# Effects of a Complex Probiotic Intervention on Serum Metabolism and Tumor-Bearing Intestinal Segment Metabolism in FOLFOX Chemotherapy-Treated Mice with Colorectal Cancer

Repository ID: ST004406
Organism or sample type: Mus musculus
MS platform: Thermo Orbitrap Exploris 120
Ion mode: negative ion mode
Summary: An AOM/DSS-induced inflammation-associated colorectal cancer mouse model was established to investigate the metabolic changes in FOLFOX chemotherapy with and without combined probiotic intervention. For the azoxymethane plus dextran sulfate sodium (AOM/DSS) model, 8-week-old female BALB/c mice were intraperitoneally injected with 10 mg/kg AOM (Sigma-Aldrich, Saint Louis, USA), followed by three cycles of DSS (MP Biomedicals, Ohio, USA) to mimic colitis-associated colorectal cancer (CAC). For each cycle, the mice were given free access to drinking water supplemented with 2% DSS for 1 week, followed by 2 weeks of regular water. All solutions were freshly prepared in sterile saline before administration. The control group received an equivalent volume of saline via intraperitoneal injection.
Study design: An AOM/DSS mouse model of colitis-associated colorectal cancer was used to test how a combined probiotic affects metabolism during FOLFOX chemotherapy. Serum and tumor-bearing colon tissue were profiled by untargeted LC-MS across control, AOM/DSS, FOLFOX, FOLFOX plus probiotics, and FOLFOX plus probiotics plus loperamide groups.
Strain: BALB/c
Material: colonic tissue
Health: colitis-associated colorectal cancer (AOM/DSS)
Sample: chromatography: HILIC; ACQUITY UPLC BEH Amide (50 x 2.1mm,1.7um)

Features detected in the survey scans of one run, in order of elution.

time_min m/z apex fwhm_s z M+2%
2.52 267.025 1.9e5 7 - -
2.52 292.129 1.9e5 3 - -
2.52 321.050 1.6e5 5 - -
2.52 275.072 1.4e5 5 - -
2.52 195.044 1.3e5 3 - -
2.52 172.061 1.3e5 4 - -
2.52 429.061 1.3e5 4 - -
2.52 215.064 1.2e5 4 - -
2.52 322.950 8.3e4 3 - -
2.54 103.040 1.2e6 3 - -
2.54 272.098 9.5e5 5 1 14
2.54 328.979 9.4e5 3 - -
2.54 203.045 9.1e5 7 1 -
2.54 234.998 8.6e5 3 - -
2.54 212.090 7.5e5 5 1 -
2.54 253.946 6.3e5 4 - -
2.54 344.954 6.2e5 3 - -
2.54 288.075 5.7e5 5 1 -
2.54 273.065 4.9e5 5 - -
2.54 234.986 4.8e5 4 - -
2.54 167.020 4.6e5 16 - -
2.54 336.061 4.2e5 4 - -
2.54 228.063 3.6e5 4 - -
2.54 224.067 3.2e5 5 - -
2.54 250.972 2.9e5 4 - -
2.54 221.092 2.9e5 3 - -
2.54 258.055 2.8e5 5 - -
2.54 306.998 2.7e5 3 - -
2.54 174.977 2.6e5 3 - -
2.54 237.961 2.4e5 4 - -
2.54 429.931 2.3e5 3 - -
2.54 317.001 2.3e5 3 - -
2.54 413.957 2.3e5 3 - -
2.54 310.984 2.3e5 3 - -
2.54 416.094 2.2e5 3 - -
2.54 250.963 2.1e5 3 - -
2.54 402.087 2.0e5 6 - -
2.54 284.061 1.8e5 7 - -
2.54 289.103 1.8e5 3 - -
2.54 392.987 1.7e5 3 - -
2.54 426.957 1.7e5 3 - -
2.54 272.061 1.6e5 10 - -
2.54 85.029 1.6e5 3 - -
2.54 305.055 1.6e5 7 - -
2.54 275.117 1.4e5 5 - -
2.54 332.975 1.4e5 3 - -
2.54 313.958 1.4e5 3 - -
2.54 395.961 1.3e5 3 - -
2.54 316.988 1.3e5 3 - -
2.54 215.108 1.3e5 3 - -
2.54 203.082 1.3e5 3 - -
2.54 368.050 1.3e5 4 - -
2.54 227.066 1.3e5 10 - -
2.54 213.051 1.2e5 6 - -
2.54 319.975 1.2e5 3 - -
2.54 343.171 1.1e5 3 - -
2.54 119.016 1.1e5 28 - -
2.54 240.046 1.1e5 24 - -
2.54 316.933 1.0e5 3 - -
2.54 443.114 9.6e4 5 - -
2.54 291.094 9.5e4 4 - -
2.54 170.079 9.3e4 3 - -
2.54 306.058 9.3e4 3 - -
2.54 270.057 9.2e4 7 - -
2.54 138.987 9.0e4 29 - -
2.54 408.961 8.9e4 3 - -
2.54 210.954 8.7e4 3 - -
2.54 379.984 8.4e4 3 - -
2.54 294.039 8.3e4 5 - -
2.54 386.052 8.3e4 5 - -
2.54 221.154 8.1e4 20 - -
2.55 370.076 2.2e5 5 - -
2.55 266.041 2.2e5 7 - -
2.55 354.101 2.1e5 6 1 -
2.55 112.040 1.3e5 35 - -
2.55 219.080 8.8e4 2 - -
2.56 322.076 4.2e5 3 - -
2.56 452.078 1.2e5 5 - -
2.57 300.105 3.1e5 3 - -
2.57 303.080 2.8e5 3 - -
2.57 343.036 1.6e5 4 1 -
2.57 294.994 1.4e5 12 - -
2.57 181.009 1.0e5 24 - -
2.57 205.000 9.2e4 26 - -
2.58 282.251 1.2e6 125 - -
2.58 253.216 9.7e5 156 - -
2.58 99.006 3.2e5 26 - -
2.58 285.093 2.3e5 3 - -
2.59 196.001 6.0e5 7 - -
2.59 278.113 4.2e5 3 - -
2.59 309.279 1.7e5 100 - -
2.59 102.056 1.7e5 4 - -
2.59 193.001 1.3e5 6 - -
2.59 268.022 1.1e5 4 - -
2.59 350.119 8.5e4 5 - -
2.60 144.030 5.9e5 8 - -
2.60 126.019 3.8e5 9 - -
2.60 344.134 2.4e5 4 - -
2.60 427.170 1.8e5 5 1 -
2.60 357.060 9.1e4 5 - -
